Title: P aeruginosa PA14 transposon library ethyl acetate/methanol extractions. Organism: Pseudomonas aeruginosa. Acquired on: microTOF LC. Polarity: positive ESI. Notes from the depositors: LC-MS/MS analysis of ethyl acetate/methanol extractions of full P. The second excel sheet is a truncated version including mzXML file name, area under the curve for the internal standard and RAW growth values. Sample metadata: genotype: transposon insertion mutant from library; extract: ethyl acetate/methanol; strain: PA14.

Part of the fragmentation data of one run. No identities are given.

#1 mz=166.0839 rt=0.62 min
main peaks, > 20 %: 103.044 / 120.072
other peaks, ≤ 20 %: 105.034 / 77.023 / 95.036 / 91.041 / 104.047 / 79.040 / 93.056 / 121.074 / 119.065

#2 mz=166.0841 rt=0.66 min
main peaks, > 20 %: 103.044 / 120.073
other peaks, ≤ 20 %: 91.042 / 95.036 / 77.023 / 121.075 / 104.045 / 105.033 / 79.039 / 93.057 / 119.063

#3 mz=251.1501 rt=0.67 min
main peaks, > 20 %: 195.107
other peaks, ≤ 20 %: 167.113 / 194.123 / 70.044 / 154.064 / 212.136 / 125.069 / 122.084 / 199.104 / 237.128 / 98.066

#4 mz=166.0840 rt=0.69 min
main peaks, > 20 %: 103.043 / 120.073 / 91.042
other peaks, ≤ 20 %: 77.024 / 105.032 / 121.075 / 104.044 / 95.036 / 93.059 / 79.038 / 118.058 / 106.039 / 102.036

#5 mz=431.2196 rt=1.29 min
main peaks, > 20 %: 332.143 / 235.090 / 185.089 / 188.065
other peaks, ≤ 20 %: 217.120 / 157.094 / 184.072 / 256.135 / 169.128 / 197.121 / 153.053 / 174.051 / 187.138 / 233.073 / 213.085 / 98.047 / 227.174 / 183.114 / 429.255 / 186.084 / 289.158 / 139.082 / 271.098 / 214.922 / 300.153 / 234.105 / 333.154 / 236.082

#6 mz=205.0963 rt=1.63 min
main peaks, > 20 %: 118.057 / 146.053 / 115.046 / 144.072 / 143.064 / 130.062 / 147.056 / 91.040 / 170.060
other peaks, ≤ 20 %: 188.067 / 189.070 / 202.972 / 132.063 / 155.055 / 141.043 / 142.058 / 160.064 / 49.964 / 116.058 / 140.960 / 191.135 / 159.085 / 117.052

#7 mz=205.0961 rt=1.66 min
main peaks, > 20 %: 146.053 / 118.054 / 143.065 / 130.057 / 144.072 / 170.058 / 115.044
other peaks, ≤ 20 %: 117.045 / 92.044 / 91.042 / 147.049 / 175.128 / 116.051 / 161.081 / 159.084 / 190.140 / 189.069 / 107.037 / 134.061 / 142.056 / 127.040 / 149.135 / 162.094 / 119.054

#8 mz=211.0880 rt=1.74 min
main peaks, > 20 %: 168.063 / 183.086 / 196.060 / 181.075 / 169.063 / 184.085
other peaks, ≤ 20 %: 197.065 / 193.079 / 182.069 / 141.044 / 152.998 / 192.062 / 103.046 / 110.063 / 84.945 / 140.046

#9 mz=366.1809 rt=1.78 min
main peaks, > 20 %: 203.098 / 110.060 / 166.053 / 223.148
other peaks, ≤ 20 %: 136.073 / 251.148 / 204.100 / 235.117 / 226.099 / 222.092 / 70.034 / 93.025 / 119.044 / 166.114 / 241.041 / 330.212 / 180.073 / 262.137 / 279.144 / 134.009 / 198.107 / 205.094 / 253.134 / 86.080 / 156.073 / 217.151 / 299.116 / 190.132

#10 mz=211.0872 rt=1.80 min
main peaks, > 20 %: 211.084 / 168.062 / 183.087 / 196.062
other peaks, ≤ 20 %: 169.066 / 197.066 / 184.091 / 181.071 / 182.080 / 70.050 / 138.121 / 167.057 / 170.069 / 144.065 / 86.089 / 193.072 / 141.051 / 191.056

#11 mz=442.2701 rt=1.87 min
main peaks, > 20 %: 230.112 / 213.086 / 244.129
other peaks, ≤ 20 %: 185.161 / 86.082 / 70.049 / 147.070 / 173.123 / 133.054 / 231.115 / 233.070

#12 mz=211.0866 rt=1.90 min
main peaks, > 20 %: 168.064 / 211.084 / 196.059 / 183.089
other peaks, ≤ 20 %: 169.065 / 184.092 / 170.062 / 181.069 / 138.119 / 80.035

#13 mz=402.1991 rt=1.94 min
main peaks, > 20 %: 159.072 / 187.068 / 116.064
other peaks, ≤ 20 %: 215.134 / 326.159 / 188.080 / 210.256 / 140.091 / 84.031 / 287.134 / 212.090 / 248.139 / 160.092 / 162.094 / 213.126 / 292.200 / 303.142 / 323.172 / 114.041 / 356.173 / 229.148 / 240.138 / 72.060 / 167.075 / 399.240 / 175.101 / 226.109 / 235.079

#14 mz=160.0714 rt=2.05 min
main peaks, > 20 %: 160.071
other peaks, ≤ 20 %: 118.057 / 115.044 / 117.052 / 120.034 / 91.038 / 103.027 / 144.050 / 90.031 / 132.091 / 134.047

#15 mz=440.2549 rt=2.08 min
main peaks, > 20 %: 212.101 / 196.057 / 213.090 / 229.155 / 184.106 / 167.074
other peaks, ≤ 20 %: 211.142 / 327.168 / 183.145 / 325.196 / 286.164 / 86.082 / 230.110 / 310.139 / 264.133 / 125.058 / 195.076 / 171.075 / 169.125 / 326.177 / 227.103 / 244.160 / 343.191 / 290.754 / 215.150 / 281.151 / 311.141 / 153.060

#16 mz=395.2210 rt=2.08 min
main peaks, > 20 %: 266.124 / 217.116 / 155.086 / 110.062 / 249.099
other peaks, ≤ 20 %: 328.141 / 116.058 / 235.117 / 300.141 / 211.142 / 267.124 / 363.178 / 70.047 / 339.204 / 181.090 / 209.093 / 322.181 / 345.176 / 166.061 / 221.100 / 238.128 / 199.104 / 252.152 / 314.173 / 111.063 / 176.079 / 207.128 / 331.198

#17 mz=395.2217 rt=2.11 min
main peaks, > 20 %: 155.086 / 110.062 / 266.123 / 217.117 / 249.095
other peaks, ≤ 20 %: 181.094 / 245.110 / 345.169 / 346.152 / 86.082 / 183.144 / 211.136 / 328.141 / 267.122 / 70.046 / 221.099 / 314.179 / 363.176 / 156.086 / 296.161 / 207.106 / 248.115 / 339.204 / 101.062 / 302.159 / 276.170 / 220.114 / 286.292

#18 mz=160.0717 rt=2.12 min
main peaks, > 20 %: 160.069
other peaks, ≤ 20 %: 117.049 / 130.054 / 142.060 / 107.058 / 105.042 / 65.021 / 103.039 / 144.039 / 115.044

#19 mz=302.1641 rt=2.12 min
main peaks, > 20 %: 169.126 / 136.068 / 197.123 / 233.128 / 227.109
other peaks, ≤ 20 %: 244.129 / 119.037 / 84.025 / 147.068 / 86.083 / 229.109 / 72.065 / 70.050 / 155.079 / 192.079 / 179.116 / 116.065 / 71.051 / 130.048 / 170.129 / 255.146 / 96.069 / 107.038 / 138.061 / 196.111 / 264.123 / 181.099 / 112.075

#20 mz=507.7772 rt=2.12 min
main peaks, > 20 %: 217.117 / 314.171 / 363.176 / 266.126 / 474.212 / 346.152 / 345.172 / 237.116 / 110.062 / 491.239 / 246.114 / 235.120 / 191.077 / 473.225 / 364.185
other peaks, ≤ 20 %: 208.107 / 155.087 / 295.154 / 181.091 / 315.171 / 218.118 / 476.255 / 196.120 / 328.687 / 347.168 / 180.111 / 221.105 / 447.215

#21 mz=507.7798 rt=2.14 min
main peaks, > 20 %: 217.117 / 314.174 / 266.124 / 363.178 / 474.211 / 155.088 / 346.154
other peaks, ≤ 20 %: 208.107 / 446.216 / 473.226 / 345.168 / 110.063 / 191.079 / 181.093 / 328.177 / 218.117 / 328.685 / 246.123 / 491.237 / 235.117 / 237.113 / 300.150 / 296.156 / 286.139 / 213.121 / 476.259 / 249.098 / 199.105

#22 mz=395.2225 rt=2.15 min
main peaks, > 20 %: 266.125 / 110.061 / 155.087 / 249.098 / 217.118 / 248.118 / 120.070
other peaks, ≤ 20 %: 235.118 / 199.101 / 221.104 / 225.128 / 252.141 / 123.050 / 306.113 / 267.119 / 340.201 / 302.159 / 363.180 / 207.119 / 209.092 / 102.039 / 345.167 / 84.066 / 226.121 / 169.091 / 364.912 / 124.033 / 246.100

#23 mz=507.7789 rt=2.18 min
main peaks, > 20 %: 217.116 / 314.171 / 363.175 / 474.213 / 266.128 / 155.088
other peaks, ≤ 20 %: 110.059 / 346.152 / 208.110 / 191.078 / 213.123 / 345.167 / 223.119 / 491.238 / 233.102 / 347.161 / 446.217 / 328.179 / 337.190 / 209.104 / 296.158 / 235.117 / 169.124 / 473.225 / 272.146 / 183.145 / 248.122 / 286.142

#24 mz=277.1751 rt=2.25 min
main peaks, > 20 %: 183.144 / 70.049 / 211.141 / 169.129 / 147.071 / 86.082 / 84.032 / 130.042 / 227.104
other peaks, ≤ 20 %: 264.208 / 151.118 / 126.045 / 194.134 / 244.131 / 184.143 / 98.047 / 72.064 / 197.125 / 165.132 / 228.102 / 127.070 / 179.116 / 137.071 / 71.046 / 193.132 / 245.131 / 85.010 / 275.143

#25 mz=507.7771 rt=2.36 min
main peaks, > 20 %: 217.117 / 314.175 / 155.087 / 266.125 / 363.175 / 110.062 / 328.167 / 473.227 / 491.236 / 300.142 / 181.094 / 474.213 / 475.211 / 345.172 / 167.118 / 191.076 / 215.135 / 236.116 / 346.142 / 227.107 / 328.691 / 392.182 / 235.114
other peaks, ≤ 20 %: 246.125 / 249.098 / 209.090 / 364.184 / 436.470

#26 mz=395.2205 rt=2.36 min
main peaks, > 20 %: 266.124 / 110.062 / 155.087 / 217.113 / 249.098
other peaks, ≤ 20 %: 339.206 / 221.095 / 345.172 / 86.078 / 233.103 / 70.053 / 363.181 / 235.121 / 225.135 / 248.118 / 267.125 / 147.033 / 231.098 / 203.085 / 388.325 / 181.092 / 247.126 / 199.113 / 368.305 / 130.098 / 209.084 / 187.082 / 218.120

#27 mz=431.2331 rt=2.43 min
main peaks, > 20 %: 169.090 / 217.130 / 245.124 / 141.094 / 120.073 / 263.137 / 244.162 / 142.098
other peaks, ≤ 20 %: 201.124 / 215.136 / 70.047 / 225.094 / 270.159 / 287.151 / 201.042 / 98.054 / 116.060 / 130.078 / 199.113 / 132.075 / 190.158 / 235.189 / 113.096 / 202.137 / 310.668 / 226.148 / 409.739 / 84.068

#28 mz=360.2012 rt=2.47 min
main peaks, > 20 %: 229.153 / 217.128 / 230.159
other peaks, ≤ 20 %: 263.137 / 70.048 / 120.073 / 183.139 / 104.040 / 211.135 / 316.129 / 212.083 / 189.105 / 220.110 / 167.099 / 201.117 / 218.141 / 250.090 / 130.047 / 86.083 / 132.093 / 146.092 / 163.122 / 194.134 / 222.095 / 355.211 / 181.085 / 259.995 / 215.108

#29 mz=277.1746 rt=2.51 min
main peaks, > 20 %: 167.075 / 183.146 / 212.104 / 86.082 / 195.070 / 70.048 / 229.150 / 125.062 / 184.103 / 211.141 / 87.044 / 220.139 / 264.130
other peaks, ≤ 20 %: 150.050 / 165.136 / 239.135 / 196.064 / 139.079 / 168.080 / 153.065 / 122.052 / 98.013 / 166.079 / 87.097 / 193.141 / 197.049 / 219.109 / 97.071

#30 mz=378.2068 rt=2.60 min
main peaks, > 20 %: 212.102 / 229.155 / 167.076 / 157.056 / 309.147 / 203.063 / 184.102 / 115.037 / 201.120 / 175.065 / 195.076 / 70.051 / 263.137 / 230.156 / 183.141
other peaks, ≤ 20 %: 282.105 / 86.084 / 264.130 / 326.159 / 239.137 / 270.142 / 139.093 / 185.080 / 213.104 / 300.121 / 193.099 / 122.054 / 310.141

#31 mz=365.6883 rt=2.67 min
main peaks, > 20 %: 167.077 / 244.165 / 217.131 / 168.081
other peaks, ≤ 20 %: 245.134 / 129.097 / 120.069 / 226.152 / 218.133 / 147.105 / 95.053 / 148.110 / 139.082 / 130.080 / 115.074 / 206.108 / 264.133 / 94.024 / 255.055 / 263.133 / 357.245 / 229.139 / 288.151 / 84.031 / 142.060 / 209.121 / 299.050 / 70.050

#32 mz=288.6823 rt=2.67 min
main peaks, > 20 %: 110.061 / 178.129 / 223.153 / 251.150
other peaks, ≤ 20 %: 95.048 / 116.061 / 206.127 / 181.109 / 179.134 / 86.080 / 213.187 / 224.154 / 112.069 / 221.067 / 107.051 / 265.077 / 70.050 / 98.047 / 233.136 / 140.031 / 198.116 / 173.026 / 192.062 / 155.087 / 260.098 / 108.056 / 151.120 / 183.148

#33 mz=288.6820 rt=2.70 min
main peaks, > 20 %: 110.062 / 223.154 / 178.130 / 251.151 / 116.062
other peaks, ≤ 20 %: 70.047 / 95.049 / 224.160 / 233.141 / 206.126 / 166.055 / 121.034 / 183.143 / 83.046 / 130.054 / 252.151 / 155.090 / 207.132 / 159.065 / 229.119 / 137.874 / 86.082 / 222.159 / 120.064 / 109.059 / 178.900 / 84.048 / 136.091

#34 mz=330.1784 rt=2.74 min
main peaks, > 20 %: 169.092 / 298.156 / 270.159 / 217.127 / 120.072 / 245.130 / 70.047 / 218.135 / 141.096 / 183.110 / 199.111 / 121.077 / 84.033
other peaks, ≤ 20 %: 271.153 / 246.130 / 227.103 / 316.170 / 139.082 / 299.158 / 72.063 / 115.078 / 266.157 / 324.148 / 128.063 / 289.169 / 240.073 / 103.046 / 123.082

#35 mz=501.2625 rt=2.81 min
main peaks, > 20 %: 230.112 / 233.127 / 337.224 / 252.131 / 183.148 / 261.125
other peaks, ≤ 20 %: 217.137 / 213.083 / 231.117 / 324.162 / 204.145 / 241.170 / 245.130 / 254.135 / 115.085 / 269.191 / 210.996 / 296.169 / 186.136 / 209.102 / 232.120 / 278.143 / 290.134 / 370.191 / 102.045 / 120.068 / 185.085 / 240.165

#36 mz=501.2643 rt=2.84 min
main peaks, > 20 %: 230.113 / 155.076 / 252.133 / 233.129 / 183.145 / 213.086
other peaks, ≤ 20 %: 229.097 / 245.127 / 337.223 / 70.047 / 261.124 / 217.132 / 408.190 / 240.169 / 318.149 / 231.117 / 387.206 / 269.163 / 120.071 / 301.192 / 204.140 / 184.071 / 262.118 / 214.091 / 137.067 / 184.142 / 484.292 / 285.196

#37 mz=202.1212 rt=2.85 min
main peaks, > 20 %: 159.062 / 202.119
other peaks, ≤ 20 %: 160.068 / 130.057 / 186.093 / 120.043 / 158.059 / 172.063 / 139.029 / 117.049 / 162.046 / 185.077 / 122.046 / 147.057

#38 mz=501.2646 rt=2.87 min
main peaks, > 20 %: 230.111 / 337.223 / 261.124 / 183.143 / 217.132
other peaks, ≤ 20 %: 155.076 / 213.087 / 233.125 / 136.066 / 240.168 / 301.194 / 245.123 / 399.207 / 338.231 / 365.223 / 381.199 / 252.138 / 231.114 / 371.201 / 246.128 / 234.125 / 269.161 / 329.184 / 127.086 / 98.048 / 300.135 / 387.209 / 120.077

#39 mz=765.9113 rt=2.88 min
main peaks, > 20 %: 229.154
other peaks, ≤ 20 %: 530.301 / 155.074 / 230.121 / 302.151 / 365.220 / 594.329 / 127.078 / 337.223 / 376.223 / 261.125 / 183.143 / 233.125 / 252.140 / 274.152 / 136.070 / 245.129 / 366.229 / 484.288 / 531.300 / 371.211 / 217.128 / 532.292 / 595.323 / 400.205

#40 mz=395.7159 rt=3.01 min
main peaks, > 20 %: 136.069 / 245.126 / 217.131 / 70.051 / 229.152 / 261.123 / 233.126 / 218.140 / 215.118
other peaks, ≤ 20 %: 155.075 / 246.134 / 302.146 / 127.079 / 216.091 / 262.131 / 318.148 / 120.070 / 132.076 / 342.185 / 148.068 / 234.134 / 273.128 / 285.107 / 387.186 / 172.109 / 362.182 / 86.077 / 108.069

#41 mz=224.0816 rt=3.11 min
main peaks, > 20 %: 179.057 / 207.054
other peaks, ≤ 20 %: 180.059 / 197.069 / 181.069 / 224.082 / 208.056 / 152.043 / 171.053 / 153.042

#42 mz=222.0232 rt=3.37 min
main peaks, > 20 %: 179.057 / 207.055
other peaks, ≤ 20 %: 170.056 / 171.050 / 176.011 / 180.056 / 197.068 / 152.044 / 137.030 / 142.060 / 87.032 / 132.039 / 150.027 / 178.054 / 143.034 / 153.034

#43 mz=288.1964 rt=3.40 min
main peaks, > 20 %: 288.195 / 159.064 / 172.069 / 286.175 / 162.053 / 184.074 / 270.193
other peaks, ≤ 20 %: 175.061 / 198.092 / 271.179 / 183.053 / 145.100 / 147.064 / 186.085 / 243.174 / 178.034 / 202.097 / 174.051 / 272.191 / 255.044 / 263.098 / 102.084 / 240.922 / 277.092 / 173.102 / 188.063 / 200.092

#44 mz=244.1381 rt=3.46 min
main peaks, > 20 %: 159.063 / 158.054 / 172.070 / 162.055 / 173.074 / 175.056 / 130.054 / 184.075 / 146.053
other peaks, ≤ 20 %: 199.086 / 216.098 / 174.043 / 196.076 / 176.067 / 197.095 / 145.046 / 200.059 / 203.081 / 187.086 / 140.046 / 132.039 / 168.082 / 217.105 / 160.069 / 189.076 / 226.129 / 183.062 / 214.082

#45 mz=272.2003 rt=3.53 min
main peaks, > 20 %: 272.200 / 270.178 / 159.062 / 184.074 / 172.071
other peaks, ≤ 20 %: 185.075 / 160.070 / 147.065 / 173.081 / 256.173 / 198.089 / 168.073 / 226.090 / 174.084 / 145.077 / 202.086 / 210.793 / 167.075 / 171.070 / 158.054 / 242.151 / 142.060 / 146.061 / 186.093 / 187.108

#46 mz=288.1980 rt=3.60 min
main peaks, > 20 %: 270.184 / 159.061 / 172.070 / 286.180 / 186.080 / 198.090 / 185.075 / 271.185 / 168.073 / 175.062 / 158.054
other peaks, ≤ 20 %: 147.057 / 199.095 / 272.180 / 146.057 / 188.069 / 227.126 / 184.070 / 160.068 / 145.038 / 174.046 / 212.092 / 200.112 / 211.098 / 163.045 / 131.066 / 187.059 / 130.003

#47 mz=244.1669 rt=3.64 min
main peaks, > 20 %: 244.168 / 159.062
other peaks, ≤ 20 %: 147.063 / 175.055 / 242.153 / 146.053 / 184.072 / 172.071 / 186.079 / 198.089 / 158.054 / 174.053 / 162.047 / 215.801 / 188.072 / 161.065 / 175.118 / 166.063 / 213.094 / 160.068 / 144.073 / 154.061 / 185.073 / 153.061 / 202.128 / 168.065 / 177.023 / 176.066

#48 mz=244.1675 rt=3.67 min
main peaks, > 20 %: 244.167 / 159.063 / 172.071
other peaks, ≤ 20 %: 242.152 / 186.084 / 184.069 / 175.055 / 174.051 / 173.077 / 160.062 / 132.039 / 146.052 / 158.057 / 176.058 / 185.065 / 214.081 / 212.007 / 130.054 / 158.977 / 156.073 / 145.054 / 120.034 / 200.095 / 169.083 / 198.089 / 202.083 / 152.069

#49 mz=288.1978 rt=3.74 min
main peaks, > 20 %: 288.195 / 286.179 / 270.182 / 159.062 / 175.055 / 184.070 / 198.084
other peaks, ≤ 20 %: 185.077 / 160.067 / 186.090 / 172.072 / 199.089 / 271.187 / 200.067 / 228.133 / 163.053 / 173.074 / 132.076 / 183.070 / 189.061 / 227.134 / 129.062 / 145.000 / 196.066 / 118.054 / 156.039 / 201.120 / 120.033

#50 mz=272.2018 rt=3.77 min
main peaks, > 20 %: 272.199 / 159.061 / 184.071 / 270.183 / 172.071 / 185.079
other peaks, ≤ 20 %: 186.082 / 168.074 / 175.058 / 173.078 / 198.087 / 160.070 / 158.053 / 146.058 / 178.034 / 130.063 / 162.054 / 187.094 / 131.067 / 147.057 / 174.042 / 214.128 / 215.090 / 171.061 / 269.191 / 183.070

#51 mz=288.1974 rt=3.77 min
main peaks, > 20 %: 270.183 / 159.061 / 198.087 / 286.181 / 175.057 / 184.073 / 173.076 / 172.072 / 158.053 / 212.102 / 160.068
other peaks, ≤ 20 %: 271.186 / 146.059 / 186.081 / 188.072 / 147.063 / 268.175 / 189.070 / 216.118 / 176.062 / 156.073 / 183.062 / 199.059 / 233.209 / 130.054 / 102.084 / 185.081 / 240.144
